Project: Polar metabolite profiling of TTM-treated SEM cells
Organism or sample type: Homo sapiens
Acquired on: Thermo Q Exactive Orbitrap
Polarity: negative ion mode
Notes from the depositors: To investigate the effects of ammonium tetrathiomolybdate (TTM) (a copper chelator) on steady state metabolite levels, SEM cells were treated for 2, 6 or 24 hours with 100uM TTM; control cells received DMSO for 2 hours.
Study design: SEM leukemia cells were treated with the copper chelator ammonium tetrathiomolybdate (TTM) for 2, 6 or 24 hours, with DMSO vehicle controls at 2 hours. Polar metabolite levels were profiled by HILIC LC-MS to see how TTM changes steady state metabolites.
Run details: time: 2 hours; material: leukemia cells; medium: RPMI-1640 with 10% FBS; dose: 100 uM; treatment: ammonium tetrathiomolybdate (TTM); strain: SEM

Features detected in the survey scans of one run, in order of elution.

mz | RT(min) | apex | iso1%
338.044 | 12.31 | 7.9e5 | 31
357.046 | 12.31 | 6.5e5 | -
206.030 | 12.31 | 3.6e5 | -
277.056 | 12.31 | 2.6e5 | -
155.035 | 12.33 | 5.1e5 | -
262.952 | 12.33 | 2.2e5 | -
157.050 | 12.33 | 2.1e5 | -
124.040 | 12.33 | 1.9e5 | -
154.014 | 12.35 | 1.7e6 | -
386.073 | 12.35 | 2.6e5 | -
245.030 | 12.37 | 3.2e6 | -
215.019 | 12.37 | 1.7e6 | 8
375.057 | 12.37 | 1.3e6 | -
289.056 | 12.37 | 5.5e5 | -
297.025 | 12.37 | 4.9e5 | -
81.046 | 12.37 | 3.2e5 | -
477.088 | 12.37 | 2.5e5 | -
481.082 | 12.37 | 2.0e5 | -
304.078 | 12.37 | 1.9e5 | -
286.056 | 12.39 | 3.5e5 | -
122.991 | 12.39 | 2.3e5 | -
135.986 | 12.39 | 2.2e5 | -
319.049 | 12.39 | 2.1e5 | -
347.025 | 12.39 | 2.0e5 | -
152.989 | 12.41 | 7.4e5 | -
353.054 | 12.41 | 4.8e5 | -
154.965 | 12.41 | 3.8e5 | -
213.004 | 12.43 | 6.4e5 | -
204.015 | 12.43 | 4.5e5 | -
201.040 | 12.43 | 4.1e5 | -
197.976 | 12.43 | 3.5e5 | -
230.030 | 12.43 | 3.3e5 | -
246.033 | 12.43 | 3.2e5 | -
420.078 | 12.43 | 2.6e5 | -
161.045 | 12.43 | 2.4e5 | -
374.073 | 12.43 | 2.3e5 | -
125.994 | 12.43 | 2.2e5 | -
330.046 | 12.45 | 2.1e6 | 15
297.911 | 12.45 | 3.8e5 | -
106.041 | 12.45 | 3.0e5 | -
314.051 | 12.45 | 2.8e5 | -
383.083 | 12.45 | 2.7e5 | -
465.088 | 12.45 | 2.7e5 | -
138.986 | 12.45 | 2.4e5 | -
173.045 | 12.45 | 1.9e5 | -
458.902 | 12.47 | 2.8e6 | 17
237.025 | 12.47 | 1.9e6 | 9
286.919 | 12.47 | 1.5e6 | 10
352.052 | 12.47 | 1.1e6 | -
229.035 | 12.47 | 9.3e5 | -
410.094 | 12.47 | 7.8e5 | -
405.067 | 12.47 | 7.4e5 | -
136.994 | 12.47 | 5.4e5 | -
409.062 | 12.47 | 3.9e5 | -
183.029 | 12.47 | 3.3e5 | -
326.925 | 12.47 | 3.2e5 | -
198.986 | 12.47 | 3.2e5 | -
185.045 | 12.47 | 3.2e5 | -
378.067 | 12.47 | 3.1e5 | -
451.073 | 12.47 | 3.0e5 | -
110.991 | 12.47 | 2.8e5 | -
183.988 | 12.47 | 2.4e5 | -
139.993 | 12.47 | 2.3e5 | -
356.062 | 12.47 | 2.1e5 | -
391.982 | 12.47 | 1.9e5 | -
155.000 | 12.49 | 2.4e6 | 7
155.992 | 12.49 | 1.7e6 | -
177.004 | 12.49 | 1.1e6 | -
259.045 | 12.49 | 6.1e5 | -
108.004 | 12.49 | 4.6e5 | -
125.006 | 12.49 | 3.7e5 | -
154.003 | 12.49 | 2.6e5 | -
439.073 | 12.49 | 2.4e5 | -
334.050 | 12.49 | 2.0e5 | -
85.999 | 12.51 | 4.3e5 | -
319.066 | 12.51 | 3.2e5 | -
109.040 | 12.51 | 2.2e5 | -
273.061 | 12.53 | 5.1e5 | -
461.057 | 12.53 | 2.5e5 | -
217.035 | 12.55 | 1.0e6 | -
351.037 | 12.55 | 1.0e6 | -
257.981 | 12.55 | 9.2e5 | -
287.040 | 12.55 | 8.6e5 | -
353.053 | 12.55 | 8.4e5 | -
396.970 | 12.55 | 5.8e5 | -
259.984 | 12.55 | 4.0e5 | -
295.885 | 12.55 | 3.6e5 | -
365.993 | 12.55 | 3.4e5 | -
307.048 | 12.55 | 2.9e5 | -
332.062 | 12.55 | 2.1e5 | -
378.048 | 12.57 | 5.3e5 | -
271.045 | 12.57 | 3.8e5 | -
73.029 | 12.57 | 2.7e5 | -
290.023 | 12.57 | 2.0e5 | -
161.009 | 12.59 | 2.5e6 | 7
372.057 | 12.59 | 1.3e6 | 23
127.003 | 12.59 | 1.3e6 | -
316.039 | 12.59 | 2.1e5 | -
257.030 | 12.61 | 1.0e6 | -
283.045 | 12.61 | 2.6e5 | -
322.049 | 12.63 | 2.3e5 | -
314.005 | 12.65 | 2.2e5 | -
304.031 | 12.67 | 1.0e6 | -
198.040 | 12.67 | 6.0e5 | -
142.998 | 12.67 | 3.0e5 | -
229.958 | 12.67 | 2.1e5 | -
260.041 | 12.69 | 5.3e5 | -
311.040 | 12.69 | 3.4e5 | -
369.067 | 12.69 | 3.2e5 | -
139.040 | 12.69 | 3.1e5 | -
432.078 | 12.69 | 2.4e5 | -
139.003 | 12.69 | 2.4e5 | -
384.057 | 12.69 | 2.3e5 | -
271.472 | 12.69 | 2.3e5 | -
544.953 | 12.69 | 2.2e5 | -
326.051 | 12.69 | 2.1e5 | -
219.014 | 12.70 | 3.0e6 | 10
240.014 | 12.70 | 2.7e6 | 12
275.040 | 12.70 | 2.7e6 | 12
321.046 | 12.70 | 1.8e6 | -
233.030 | 12.70 | 1.1e6 | 13
300.036 | 12.70 | 6.5e5 | -
152.035 | 12.70 | 3.8e5 | -
185.009 | 12.70 | 3.5e5 | -
143.035 | 12.70 | 3.4e5 | -
416.083 | 12.70 | 3.4e5 | -
381.969 | 12.70 | 3.3e5 | -
196.025 | 12.70 | 3.2e5 | -
231.050 | 12.70 | 2.3e5 | -
228.998 | 12.72 | 4.1e5 | -
109.040 | 12.72 | 4.1e5 | -
521.982 | 12.74 | 2.0e6 | 15
543.950 | 12.74 | 7.1e5 | -
331.066 | 12.74 | 3.2e5 | -
312.036 | 12.74 | 3.0e5 | -
265.019 | 12.76 | 1.2e6 | -
341.051 | 12.76 | 2.6e5 | -
252.998 | 12.80 | 4.7e5 | -
295.030 | 12.82 | 6.6e5 | -
188.997 | 12.82 | 2.2e5 | -
309.046 | 12.84 | 3.3e6 | 10
320.062 | 12.84 | 1.0e6 | 15
145.014 | 12.86 | 3.2e6 | 7
87.009 | 12.86 | 1.6e6 | -
112.988 | 12.86 | 1.5e6 | -
371.025 | 12.86 | 1.4e6 | 15
276.072 | 12.86 | 1.1e6 | 12
170.993 | 12.86 | 9.9e5 | -
340.031 | 12.86 | 5.2e5 | -
228.015 | 12.86 | 3.9e5 | -
302.023 | 12.86 | 3.2e5 | -
435.078 | 12.86 | 3.1e5 | -
579.027 | 12.86 | 2.8e5 | -
477.069 | 12.86 | 2.5e5 | -
130.998 | 12.86 | 2.0e5 | -
273.025 | 12.88 | 1.3e6 | 12
507.079 | 12.88 | 5.8e5 | -
339.056 | 12.90 | 5.3e5 | -
292.039 | 12.90 | 1.9e5 | -
301.020 | 12.92 | 2.7e6 | -
391.051 | 12.92 | 2.0e6 | 16
379.052 | 12.92 | 8.5e5 | -
371.062 | 12.92 | 2.7e5 | -
267.014 | 12.92 | 2.6e5 | -
353.036 | 12.94 | 9.6e5 | -
153.019 | 12.94 | 4.0e5 | -
224.020 | 12.94 | 3.5e5 | -
341.015 | 12.96 | 1.3e6 | 17
321.966 | 12.96 | 2.1e5 | -
506.082 | 12.96 | 2.0e5 | -
333.046 | 12.98 | 1.4e6 | -
414.067 | 12.98 | 2.3e5 | -
254.030 | 13.00 | 9.3e5 | -
268.009 | 13.00 | 7.0e5 | 30
177.040 | 13.00 | 6.0e5 | -
180.030 | 13.00 | 4.5e5 | -
213.040 | 13.00 | 3.6e5 | -
475.072 | 13.00 | 2.4e5 | -
262.056 | 13.00 | 2.1e5 | -
347.062 | 13.02 | 7.7e5 | -
367.051 | 13.04 | 5.8e5 | -
306.046 | 13.04 | 5.4e5 | -
322.041 | 13.04 | 3.6e5 | -
181.014 | 13.06 | 7.1e5 | -
269.030 | 13.06 | 3.2e5 | -
313.997 | 13.06 | 2.7e5 | -
253.010 | 13.06 | 2.0e5 | -
243.014 | 13.08 | 8.5e5 | -
225.999 | 13.08 | 5.2e5 | -
204.051 | 13.10 | 4.4e5 | -
276.036 | 13.12 | 1.9e6 | 9
232.046 | 13.12 | 1.3e6 | -
325.041 | 13.12 | 5.0e5 | -
232.009 | 13.14 | 1.0e6 | -
402.067 | 13.14 | 2.2e5 | -
235.009 | 13.16 | 3.1e6 | 9
261.025 | 13.16 | 2.8e6 | -
263.040 | 13.16 | 1.1e6 | -
189.040 | 13.18 | 6.7e5 | -
158.993 | 13.18 | 5.5e5 | -
